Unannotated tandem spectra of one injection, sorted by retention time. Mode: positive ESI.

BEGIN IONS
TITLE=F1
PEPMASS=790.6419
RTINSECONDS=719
90.091 47
122.099 78
327.291 159
341.305 143
355.297 146
367.307 189
384.330 999
384.356 124
385.331 276
401.354 353
402.345 113
593.552 223
593.584 77
601.519 155
665.599 926
667.598 82
683.581 110
683.612 129
695.641 139
701.620 727
705.440 93
705.599 112
705.639 122
744.542 58
772.751 78
773.366 59
773.403 117
END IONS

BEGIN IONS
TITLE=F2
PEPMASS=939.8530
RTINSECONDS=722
358.312 167
375.338 125
384.326 107
401.352 145
639.584 999
921.838 164
939.845 936
END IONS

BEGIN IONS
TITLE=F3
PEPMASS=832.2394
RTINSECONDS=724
147.065 44
207.033 37
221.085 148
267.000 64
281.052 264
341.020 108
355.070 664
400.981 32
415.037 79
429.091 97
503.108 96
577.128 58
832.240 999
END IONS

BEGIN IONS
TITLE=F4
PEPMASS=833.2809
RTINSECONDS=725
73.048 45
147.066 96
207.032 64
221.084 224
222.089 88
266.998 110
267.999 43
281.052 435
282.051 214
326.969 43
327.959 56
341.021 150
342.015 73
355.069 999
356.072 655
400.988 44
415.030 67
416.039 100
429.088 108
430.089 103
503.108 80
504.109 146
578.128 66
END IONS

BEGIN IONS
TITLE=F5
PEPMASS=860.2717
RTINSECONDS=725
46.069 71
195.039 73
281.057 264
355.077 642
384.428 51
401.012 52
401.981 210
647.641 333
648.633 133
648.651 867
665.620 270
666.638 609
666.663 135
666.687 372
724.602 212
860.273 999
END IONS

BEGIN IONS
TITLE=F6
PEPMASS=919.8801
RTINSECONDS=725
355.365 58
364.367 52
381.382 50
619.610 999
901.869 211
919.876 850
END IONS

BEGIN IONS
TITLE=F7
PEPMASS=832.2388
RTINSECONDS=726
147.065 40
207.031 37
221.084 169
266.999 62
281.050 250
341.017 103
355.070 678
400.986 28
415.035 75
429.091 87
503.105 77
832.237 999
END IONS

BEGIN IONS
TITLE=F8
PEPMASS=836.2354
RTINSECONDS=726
221.083 44
223.083 56
266.996 24
281.052 46
282.053 49
283.049 105
284.053 28
313.276 131
313.299 35
337.274 73
343.018 50
355.068 108
356.069 149
357.070 267
358.070 93
359.064 46
384.331 42
401.355 37
417.029 73
505.115 46
507.106 50
575.503 141
576.539 31
593.534 28
665.584 35
665.606 46
683.591 30
836.235 999
END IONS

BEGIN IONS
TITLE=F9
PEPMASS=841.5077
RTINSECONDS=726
158.154 25
195.040 37
377.265 87
395.170 39
395.183 55
564.509 57
564.542 25
603.288 26
615.492 593
723.584 60
723.619 57
841.504 999
END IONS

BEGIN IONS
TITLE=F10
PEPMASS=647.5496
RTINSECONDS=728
297.191 45
335.126 38
339.242 61
360.324 481
381.292 90
381.382 63
383.402 121
402.373 440
444.418 940
630.440 58
647.546 999
END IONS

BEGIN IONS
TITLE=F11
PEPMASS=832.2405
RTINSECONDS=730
147.065 25
207.035 25
221.083 121
267.002 77
281.051 263
295.100 37
326.967 28
341.011 46
341.024 36
355.069 624
400.980 25
415.036 75
429.082 66
503.108 91
577.121 44
832.233 999
END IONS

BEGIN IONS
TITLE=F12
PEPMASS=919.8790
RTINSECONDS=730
355.366 71
364.361 37
381.385 90
619.610 866
901.863 103
919.878 999
END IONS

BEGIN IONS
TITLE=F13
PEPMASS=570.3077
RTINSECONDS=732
57.039 91
101.062 786
107.048 991
119.085 66
133.067 521
145.067 254
147.078 219
163.076 999
181.085 891
181.104 243
193.083 334
195.112 168
219.098 178
325.144 434
335.118 220
343.151 613
405.212 364
553.275 425
END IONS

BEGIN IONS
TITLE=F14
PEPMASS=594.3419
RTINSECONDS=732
60.083 92
157.017 74
214.255 70
256.268 152
338.351 295
367.259 91
413.195 72
576.566 999
594.339 188
END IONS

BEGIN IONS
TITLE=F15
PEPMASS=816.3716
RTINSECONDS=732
91.054 15
105.069 22
107.048 35
114.129 22
121.068 23
131.047 30
133.065 39
145.073 32
163.075 117
171.087 27
177.089 42
196.044 29
219.104 31
249.090 25
251.103 17
261.105 17
355.327 44
401.371 11
589.472 115
590.454 76
590.484 51
590.516 38
619.568 130
631.281 53
665.595 101
665.621 95
701.627 28
816.368 999
END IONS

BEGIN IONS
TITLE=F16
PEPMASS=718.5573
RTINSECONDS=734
384.326 369
401.353 319
665.598 999
683.606 165
701.619 467
END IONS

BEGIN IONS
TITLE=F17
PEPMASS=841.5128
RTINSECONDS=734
105.070 104
353.260 45
355.310 97
367.281 70
384.323 717
395.187 108
401.341 84
401.367 223
579.293 130
615.498 999
665.608 389
END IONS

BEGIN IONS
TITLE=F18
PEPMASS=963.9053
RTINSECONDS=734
364.354 54
381.388 41
381.397 46
615.487 46
645.625 999
645.664 48
663.622 60
663.634 54
927.875 78
927.928 43
945.864 130
945.901 200
963.903 714
END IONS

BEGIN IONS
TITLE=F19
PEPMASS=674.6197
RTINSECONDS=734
355.315 50
358.310 388
375.333 158
384.325 206
384.347 57
401.343 137
401.361 64
639.554 328
639.580 999
657.583 243
657.610 102
674.621 103
END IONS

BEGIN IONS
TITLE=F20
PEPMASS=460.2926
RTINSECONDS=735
60.086 149
119.085 54
135.082 43
213.102 190
255.147 395
297.194 278
339.245 433
339.266 46
381.294 999
460.298 160
END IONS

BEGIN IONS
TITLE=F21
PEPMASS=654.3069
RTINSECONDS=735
105.071 58
107.050 87
119.084 28
121.066 26
133.065 75
145.065 106
147.081 51
159.089 25
161.059 35
163.076 140
171.082 26
189.093 38
262.256 139
263.105 24
279.139 31
280.259 122
281.118 46
295.133 57
298.274 25
307.127 90
469.209 36
483.208 24
600.551 45
618.559 59
618.594 96
636.564 130
636.591 489
654.300 999
END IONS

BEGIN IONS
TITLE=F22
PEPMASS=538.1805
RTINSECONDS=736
73.049 138
147.064 183
148.071 311
149.064 69
207.033 136
209.032 110
221.079 211
222.081 169
223.092 57
267.020 93
281.051 760
282.054 445
282.074 95
283.049 999
300.068 98
327.975 309
328.963 549
343.017 316
395.195 245
417.036 771
505.101 383
505.121 403
521.123 389
END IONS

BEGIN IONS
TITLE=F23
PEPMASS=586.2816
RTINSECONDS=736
89.062 494
107.050 379
133.062 60
133.079 121
163.078 401
177.109 104
195.032 219
287.257 266
401.191 210
569.426 999
586.275 507
END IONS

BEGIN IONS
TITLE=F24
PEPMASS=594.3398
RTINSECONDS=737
60.082 300
71.084 118
85.104 80
97.103 32
100.115 108
139.006 25
310.327 76
562.559 51
576.572 259
594.334 999
END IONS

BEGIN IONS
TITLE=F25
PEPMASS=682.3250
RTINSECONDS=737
100.112 57
364.360 52
365.360 43
381.383 143
382.387 227
645.622 46
646.633 999
664.642 277
END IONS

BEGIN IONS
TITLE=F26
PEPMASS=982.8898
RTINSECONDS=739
384.327 191
401.349 262
403.367 50
639.566 65
639.591 61
665.596 892
667.620 216
683.615 159
923.825 46
923.861 46
947.869 162
965.861 999
END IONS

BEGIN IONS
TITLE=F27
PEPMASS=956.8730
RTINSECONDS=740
384.329 153
401.351 199
639.588 41
665.595 821
683.611 107
921.822 91
939.842 999
END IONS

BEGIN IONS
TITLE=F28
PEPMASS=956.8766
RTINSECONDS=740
384.327 81
401.356 128
639.575 54
665.593 685
683.606 90
921.838 83
921.872 40
939.846 999
940.843 44
END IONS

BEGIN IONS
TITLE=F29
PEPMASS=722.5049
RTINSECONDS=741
89.060 73
91.053 161
107.045 81
133.090 90
177.109 104
291.230 443
381.381 101
381.393 152
386.342 204
404.364 52
550.478 122
607.405 544
645.618 198
645.644 363
645.668 198
663.440 200
663.458 200
663.624 134
663.645 134
705.452 207
705.503 999
END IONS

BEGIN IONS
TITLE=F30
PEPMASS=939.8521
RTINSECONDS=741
384.327 198
401.352 247
639.576 61
665.593 999
683.600 139
921.827 150
939.848 798
END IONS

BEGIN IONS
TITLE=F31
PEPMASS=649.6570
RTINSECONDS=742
100.109 56
100.115 28
117.136 41
366.369 72
383.395 619
631.612 142
649.659 999
END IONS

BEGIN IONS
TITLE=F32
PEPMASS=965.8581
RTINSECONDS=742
381.385 114
384.308 342
401.364 292
646.627 49
647.619 197
647.645 370
664.668 200
665.570 50
665.594 999
665.635 150
670.624 352
947.859 358
965.850 964
END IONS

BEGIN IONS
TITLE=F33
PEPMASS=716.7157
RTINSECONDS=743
105.069 77
358.310 119
375.340 165
382.307 61
384.323 164
386.340 338
387.346 512
388.349 406
399.331 94
401.357 132
403.366 171
404.367 119
405.374 182
639.583 417
657.586 71
663.551 63
663.587 67
667.615 189
670.603 63
670.633 77
671.631 999
681.581 95
681.616 45
681.641 114
685.643 46
699.601 92
END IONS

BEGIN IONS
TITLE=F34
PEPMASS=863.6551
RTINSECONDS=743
116.970 40
195.035 999
583.249 46
863.661 546
END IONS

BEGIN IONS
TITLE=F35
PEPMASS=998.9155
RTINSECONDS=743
384.329 194
401.355 315
403.370 41
639.567 71
665.587 999
665.628 222
669.591 92
669.615 112
669.636 112
681.603 53
683.601 179
683.640 66
863.487 60
921.841 139
939.831 288
939.864 583
998.916 305
END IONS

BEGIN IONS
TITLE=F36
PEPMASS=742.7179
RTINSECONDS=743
74.098 745
80.050 48
105.073 52
358.307 129
382.379 42
384.333 49
384.346 42
386.339 999
401.346 86
403.370 86
579.562 69
647.635 325
665.572 110
665.598 358
665.651 110
667.620 55
669.618 239
669.646 258
683.604 177
683.638 102
683.686 56
742.725 453
END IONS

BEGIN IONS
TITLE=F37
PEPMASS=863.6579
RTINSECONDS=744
116.968 67
195.037 999
692.643 59
863.662 386
END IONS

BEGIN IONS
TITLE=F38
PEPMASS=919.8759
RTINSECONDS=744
364.361 35
381.387 133
619.608 62
645.628 821
663.642 114
901.864 96
919.882 999
END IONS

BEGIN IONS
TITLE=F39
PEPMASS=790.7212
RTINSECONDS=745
122.097 999
368.302 62
383.381 63
383.402 200
386.344 106
401.348 205
403.376 65
649.658 165
665.608 83
669.639 112
683.586 56
683.610 155
701.640 143
708.582 373
708.609 359
708.650 301
773.399 120
790.710 136
END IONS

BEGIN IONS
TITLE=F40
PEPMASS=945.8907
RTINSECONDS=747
381.375 57
645.623 752
663.612 254
689.604 77
927.844 67
927.886 178
945.885 999
END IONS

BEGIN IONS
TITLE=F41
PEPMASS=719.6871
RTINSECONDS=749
384.324 158
385.330 280
401.354 110
402.356 216
666.600 999
684.612 217
702.623 471
END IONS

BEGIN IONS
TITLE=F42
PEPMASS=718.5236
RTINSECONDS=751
355.298 52
384.326 394
401.352 324
665.597 999
683.606 213
701.617 494
END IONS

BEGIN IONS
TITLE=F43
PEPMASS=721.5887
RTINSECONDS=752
331.158 25
355.304 47
356.290 26
384.329 57
385.328 89
386.335 125
387.334 38
401.366 28
402.357 61
403.369 47
404.356 25
404.379 28
549.510 39
666.618 29
667.592 29
668.607 565
686.605 33
686.638 54
704.625 286
704.675 44
721.594 999
END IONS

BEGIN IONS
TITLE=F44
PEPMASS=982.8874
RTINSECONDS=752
384.328 310
386.345 67
401.355 180
403.372 169
639.559 40
663.579 109
663.633 41
665.595 755
667.612 681
667.665 82
668.643 68
681.598 55
683.618 90
721.613 42
923.872 64
947.853 373
964.864 49
965.872 999
982.899 124
END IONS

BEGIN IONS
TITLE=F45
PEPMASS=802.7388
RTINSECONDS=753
100.116 49
102.128 875
118.120 57
384.323 199
385.328 127
386.332 64
401.342 81
401.357 97
402.347 130
403.362 114
640.634 41
665.604 303
666.581 126
666.608 146
667.607 670
667.650 42
685.634 85
701.609 236
701.637 129
702.611 183
702.638 64
703.611 236
802.730 999
END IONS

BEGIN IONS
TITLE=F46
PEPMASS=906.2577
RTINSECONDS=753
147.066 27
207.033 41
221.085 113
266.999 30
281.052 110
295.104 34
341.017 177
355.069 375
400.984 19
415.036 31
429.088 425
503.107 28
906.257 999
END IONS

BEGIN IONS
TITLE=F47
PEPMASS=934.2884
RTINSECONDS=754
46.068 73
173.081 26
345.150 9
373.184 10
545.262 46
621.435 49
622.446 49
723.597 106
723.625 26
917.392 30
917.426 15
917.450 149
917.482 15
934.293 999
END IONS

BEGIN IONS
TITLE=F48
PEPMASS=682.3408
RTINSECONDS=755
100.113 46
364.359 46
365.360 57
381.383 204
382.387 247
645.625 58
646.631 999
664.640 311
END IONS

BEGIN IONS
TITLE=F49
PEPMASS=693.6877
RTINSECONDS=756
364.374 116
381.400 138
383.384 119
411.427 451
564.509 336
648.637 206
649.668 52
675.665 999
675.694 657
693.685 985
END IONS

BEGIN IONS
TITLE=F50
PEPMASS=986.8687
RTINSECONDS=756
384.328 50
385.331 67
386.343 53
387.350 47
402.358 99
403.371 90
667.602 273
668.618 472
669.618 395
951.839 101
951.871 96
951.911 55
968.878 148
969.888 999
END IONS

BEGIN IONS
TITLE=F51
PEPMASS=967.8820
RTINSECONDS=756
384.324 155
386.341 188
401.352 152
403.367 137
667.612 999
949.860 208
967.875 951
END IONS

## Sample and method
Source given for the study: unidentified soil organisms
Mass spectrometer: TripleTOF 5600
Run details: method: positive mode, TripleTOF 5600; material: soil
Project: Nitrogen deposition soil samples
